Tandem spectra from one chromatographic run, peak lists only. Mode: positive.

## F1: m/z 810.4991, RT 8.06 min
- 89.060; 3
- 133.085; 6
- 177.115; 4
- 305.157; 2
- 311.295; 43
- 312.301; 8
- 481.258; 2
- 722.434; 2
- 766.470; 2
- 788.488; 2
- 807.486; 5
- 807.987; 5
- 808.489; 2
- 810.495; 100

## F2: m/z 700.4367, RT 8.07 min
- 89.060; 3
- 133.085; 7
- 177.112; 3
- 243.121; 2
- 311.296; 39
- 312.300; 11
- 697.416; 5
- 697.926; 7
- 698.424; 2
- 698.930; 2
- 700.429; 100

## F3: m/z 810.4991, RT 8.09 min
- 89.060; 3
- 133.086; 10
- 177.113; 3
- 311.295; 46
- 312.300; 12
- 525.288; 2
- 807.489; 5
- 807.992; 6
- 808.486; 4
- 810.493; 100

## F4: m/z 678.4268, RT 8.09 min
- 89.060; 13
- 133.086; 25
- 155.076; 4
- 177.113; 5
- 311.295; 100
- 312.299; 28
- 331.176; 5
- 375.205; 5
- 675.412; 23
- 675.912; 12
- 676.413; 6

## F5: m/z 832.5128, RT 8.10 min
- 89.061; 3
- 133.086; 9
- 177.114; 4
- 311.295; 42
- 312.298; 13
- 744.459; 3
- 766.470; 2
- 810.493; 2
- 810.997; 2
- 829.492; 6
- 830.003; 5
- 830.498; 3
- 831.001; 3
- 832.507; 100

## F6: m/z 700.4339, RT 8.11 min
- 133.087; 9
- 177.112; 3
- 311.296; 50
- 312.297; 11
- 697.428; 6
- 697.927; 6
- 698.419; 3
- 700.429; 100

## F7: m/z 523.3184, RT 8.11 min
- 283.263; 26
- 284.265; 8
- 311.292; 6
- 523.318; 100

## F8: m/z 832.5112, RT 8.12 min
- 89.059; 4
- 133.086; 7
- 177.113; 3
- 311.296; 51
- 312.298; 13
- 525.289; 2
- 744.453; 3
- 766.479; 3
- 766.968; 3
- 810.502; 3
- 829.498; 5
- 830.005; 4
- 830.500; 5
- 832.506; 100

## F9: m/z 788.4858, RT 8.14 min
- 89.058; 3
- 133.087; 7
- 177.113; 5
- 311.296; 54
- 312.298; 13
- 700.424; 2
- 785.474; 7
- 785.978; 6
- 786.476; 4
- 788.481; 100

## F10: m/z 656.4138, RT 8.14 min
- 89.060; 10
- 133.087; 15
- 137.060; 4
- 177.115; 6
- 243.124; 5
- 267.274; 5
- 311.296; 100
- 312.296; 29
- 331.178; 4
- 653.398; 17
- 653.901; 10
- 654.401; 10

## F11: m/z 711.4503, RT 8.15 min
- 89.061; 7
- 133.085; 10
- 261.134; 9
- 311.296; 100
- 312.300; 21
- 349.185; 6
- 437.234; 6
- 656.400; 6
- 678.414; 16
- 678.915; 25
- 679.413; 18
- 679.921; 6
- 708.412; 5
- 708.926; 6

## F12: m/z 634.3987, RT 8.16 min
- 89.059; 6
- 133.087; 13
- 177.112; 7
- 243.121; 4
- 287.148; 4
- 311.296; 78
- 312.299; 18
- 331.171; 3
- 631.377; 11
- 631.883; 9
- 634.390; 100

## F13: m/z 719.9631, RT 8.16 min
- 89.060; 5
- 133.085; 14
- 177.113; 8
- 311.295; 100
- 312.298; 23
- 717.476; 8

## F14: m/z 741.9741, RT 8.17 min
- 89.061; 5
- 133.086; 13
- 177.114; 6
- 311.295; 100
- 312.298; 20

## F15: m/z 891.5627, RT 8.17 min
- 177.112; 1
- 283.263; 4
- 284.267; 2
- 311.293; 1
- 722.439; 1
- 744.452; 2
- 766.464; 1
- 766.963; 1
- 810.499; 2
- 811.002; 1
- 832.498; 1
- 833.014; 1
- 889.547; 1
- 891.566; 100

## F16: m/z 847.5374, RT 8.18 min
- 133.087; 1
- 283.263; 2
- 284.267; 2
- 311.295; 3
- 312.301; 1
- 722.952; 1
- 766.468; 1
- 766.972; 1
- 788.479; 2
- 788.981; 1
- 789.486; 1
- 811.001; 1
- 845.511; 1
- 847.539; 100

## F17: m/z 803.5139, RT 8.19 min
- 283.269; 1
- 284.268; 1
- 311.298; 7
- 312.298; 2
- 722.445; 2
- 722.949; 2
- 723.448; 1
- 744.457; 3
- 744.959; 3
- 745.453; 1
- 766.469; 2
- 766.974; 1
- 783.435; 1
- 803.512; 100

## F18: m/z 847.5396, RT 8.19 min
- 133.088; 1
- 283.264; 2
- 284.268; 2
- 311.295; 3
- 312.296; 1
- 700.418; 1
- 766.467; 2
- 766.967; 1
- 767.464; 1
- 788.482; 2
- 788.988; 2
- 789.485; 1
- 845.531; 1
- 847.539; 100

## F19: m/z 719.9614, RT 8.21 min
- 89.061; 6
- 133.086; 15
- 177.113; 4
- 311.295; 100
- 312.299; 18
- 716.462; 32
- 717.467; 27

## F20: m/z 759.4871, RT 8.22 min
- 283.266; 1
- 311.294; 8
- 312.299; 2
- 437.233; 1
- 678.424; 1
- 700.431; 3
- 700.934; 3
- 701.427; 1
- 722.445; 2
- 722.942; 1
- 723.444; 1
- 739.409; 1
- 757.466; 1
- 759.486; 100

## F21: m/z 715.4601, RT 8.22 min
- 133.084; 1
- 305.166; 1
- 311.294; 13
- 312.297; 5
- 634.391; 1
- 656.397; 2
- 656.904; 2
- 671.358; 1
- 678.420; 2
- 678.905; 1
- 679.433; 1
- 695.385; 1
- 715.460; 100

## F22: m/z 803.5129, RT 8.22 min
- 283.264; 8
- 284.266; 2
- 311.293; 8
- 312.292; 2
- 678.418; 3
- 722.445; 4
- 722.941; 2
- 723.446; 1
- 744.457; 4
- 744.953; 3
- 745.462; 1
- 766.961; 2
- 801.490; 2
- 803.512; 100

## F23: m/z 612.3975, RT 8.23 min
- 89.061; 5
- 95.087; 5
- 111.046; 10
- 133.086; 11
- 233.072; 5
- 287.152; 6
- 311.294; 100
- 312.300; 23
- 313.303; 5
- 331.178; 6
- 609.325; 6
- 609.372; 20
- 609.862; 8
- 610.336; 6

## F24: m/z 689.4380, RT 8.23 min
- 133.087; 6
- 177.113; 5
- 184.073; 13
- 267.270; 8
- 283.263; 24
- 311.295; 100
- 312.300; 26
- 313.275; 5
- 634.389; 10
- 634.880; 7
- 656.403; 12
- 656.904; 20
- 657.407; 18
- 689.442; 7

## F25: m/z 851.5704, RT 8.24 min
- 133.091; 1
- 283.264; 5
- 284.269; 2
- 285.269; 1
- 766.443; 1
- 766.989; 1
- 767.475; 1
- 847.538; 2
- 848.538; 3
- 849.549; 2
- 851.570; 100

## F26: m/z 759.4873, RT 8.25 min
- 133.086; 4
- 177.115; 2
- 283.264; 34
- 284.264; 3
- 311.293; 19
- 312.298; 4
- 634.394; 3
- 678.418; 3
- 678.921; 4
- 700.430; 5
- 700.936; 5
- 722.447; 4
- 722.940; 2
- 759.486; 100

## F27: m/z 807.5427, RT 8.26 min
- 133.082; 1
- 283.264; 2
- 284.265; 2
- 311.293; 2
- 678.920; 1
- 722.440; 1
- 722.938; 1
- 744.447; 1
- 744.960; 1
- 803.516; 2
- 804.516; 2
- 805.523; 3
- 807.544; 100

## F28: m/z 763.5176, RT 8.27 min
- 133.086; 1
- 283.262; 1
- 284.268; 2
- 285.271; 1
- 311.296; 4
- 312.299; 1
- 678.411; 1
- 678.918; 1
- 759.491; 1
- 760.491; 3
- 761.501; 4
- 763.517; 100

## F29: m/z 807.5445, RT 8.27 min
- 283.264; 3
- 284.268; 2
- 311.294; 1
- 722.451; 1
- 722.941; 1
- 744.953; 1
- 803.512; 1
- 804.518; 2
- 805.519; 3
- 807.544; 100

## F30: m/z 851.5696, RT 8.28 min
- 283.259; 4
- 284.270; 3
- 309.281; 11
- 310.280; 5
- 678.929; 3
- 763.548; 3
- 847.541; 7
- 848.539; 13
- 849.547; 7
- 851.570; 100

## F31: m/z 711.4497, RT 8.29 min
- 133.086; 5
- 177.111; 6
- 283.263; 100
- 284.267; 7
- 311.296; 35
- 312.299; 6
- 656.395; 5
- 656.911; 9
- 678.917; 15
- 679.411; 10

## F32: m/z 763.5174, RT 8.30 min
- 283.266; 2
- 284.268; 2
- 311.294; 2
- 678.418; 1
- 700.439; 1
- 760.484; 1
- 761.505; 2
- 763.516; 100

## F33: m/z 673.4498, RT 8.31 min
- 89.059; 4
- 133.086; 8
- 283.264; 100
- 284.269; 28
- 311.293; 16
- 612.381; 7
- 670.431; 4
- 671.432; 15
- 673.451; 89

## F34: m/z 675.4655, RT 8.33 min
- 283.266; 1
- 284.267; 1
- 285.271; 1
- 311.296; 4
- 312.302; 1
- 672.433; 1
- 673.449; 11
- 675.465; 100

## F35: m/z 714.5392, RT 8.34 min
- 133.084; 8
- 177.109; 5
- 283.264; 100
- 284.267; 14
- 311.296; 7
- 697.516; 5
- 711.439; 5
- 714.542; 4

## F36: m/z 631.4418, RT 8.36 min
- 283.267; 2
- 311.295; 3
- 629.427; 12
- 631.439; 100

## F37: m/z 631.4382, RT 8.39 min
- 311.295; 8
- 313.202; 5
- 331.217; 23
- 628.401; 4
- 629.424; 64
- 631.439; 100

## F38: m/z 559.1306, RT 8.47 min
- 223.068; 11
- 225.049; 12
- 226.040; 6
- 261.133; 8
- 287.013; 6
- 299.063; 10
- 301.058; 9
- 356.066; 11
- 357.072; 17
- 557.387; 7
- 559.131; 100

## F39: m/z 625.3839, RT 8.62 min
- 477.990; 5
- 540.007; 13
- 558.014; 5
- 622.029; 100
- 623.031; 25

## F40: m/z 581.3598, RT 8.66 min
- 311.295; 19
- 312.300; 7
- 579.340; 2
- 581.359; 100

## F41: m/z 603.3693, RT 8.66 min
- 311.293; 23
- 601.427; 15
- 603.372; 100

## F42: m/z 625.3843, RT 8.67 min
- 540.004; 10
- 622.029; 100
- 623.031; 26

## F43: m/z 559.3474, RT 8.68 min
- 89.061; 2
- 311.296; 26
- 312.299; 7
- 557.340; 2
- 557.400; 5
- 559.345; 100

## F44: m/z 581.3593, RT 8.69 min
- 311.293; 15
- 312.299; 3
- 579.343; 4
- 581.360; 100

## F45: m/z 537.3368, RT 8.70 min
- 89.059; 2
- 133.088; 2
- 282.279; 2
- 311.296; 28
- 312.295; 6
- 313.305; 2
- 535.325; 2
- 537.331; 100

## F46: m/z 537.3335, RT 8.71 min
- 123.118; 2
- 311.294; 29
- 312.297; 9
- 347.170; 2
- 375.202; 2
- 535.324; 3
- 537.333; 100

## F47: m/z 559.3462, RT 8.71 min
- 311.296; 27
- 312.297; 3
- 557.401; 3
- 559.345; 100

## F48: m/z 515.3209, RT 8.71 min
- 311.296; 46
- 312.295; 13
- 513.376; 12
- 515.322; 100

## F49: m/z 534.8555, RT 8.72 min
- 89.060; 11
- 311.294; 100
- 312.298; 16

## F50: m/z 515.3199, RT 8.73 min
- 311.294; 41
- 312.297; 9
- 513.383; 6
- 515.317; 100

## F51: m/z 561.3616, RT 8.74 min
- 133.086; 4
- 311.295; 16
- 312.298; 5
- 559.346; 37
- 559.845; 17
- 561.362; 100

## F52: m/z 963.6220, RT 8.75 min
- 311.295; 3
- 312.298; 2
- 313.294; 1
- 963.622; 100

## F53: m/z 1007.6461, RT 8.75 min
- 311.293; 15
- 312.299; 4
- 1007.648; 100

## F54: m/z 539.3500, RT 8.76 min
- 282.277; 3
- 311.294; 20
- 312.298; 7
- 536.830; 3
- 537.332; 17
- 537.837; 6
- 539.349; 100

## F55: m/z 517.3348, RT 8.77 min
- 311.297; 31
- 312.298; 7
- 515.316; 32
- 515.824; 16
- 517.334; 100

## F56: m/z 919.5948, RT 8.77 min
- 311.297; 2
- 312.298; 2
- 313.299; 1
- 919.597; 100

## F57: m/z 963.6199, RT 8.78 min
- 133.087; 4
- 311.295; 24
- 312.298; 5
- 313.303; 2
- 963.620; 100

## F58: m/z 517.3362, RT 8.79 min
- 311.295; 23
- 312.295; 8
- 515.315; 15
- 515.820; 4
- 517.335; 100

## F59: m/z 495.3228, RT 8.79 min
- 161.071; 5
- 311.291; 28
- 312.298; 9
- 493.305; 13
- 493.814; 7
- 495.321; 100

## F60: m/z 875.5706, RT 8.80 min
- 133.087; 1
- 311.258; 1
- 311.294; 3
- 312.300; 2
- 313.300; 1
- 875.571; 100

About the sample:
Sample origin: Leptospira
Acquired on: maXis
Study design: Three Leptospira strains were grown in two media, a minimal medium and a medium with vitamin B12, to compare their metabolite profiles. Blanks and standard mixes were run alongside the cultures.
Run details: strain: Paris; method: C18 LC-MS/MS positive mode, maXis; medium: minimal medium
Data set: Leptospira-media-test
Accession: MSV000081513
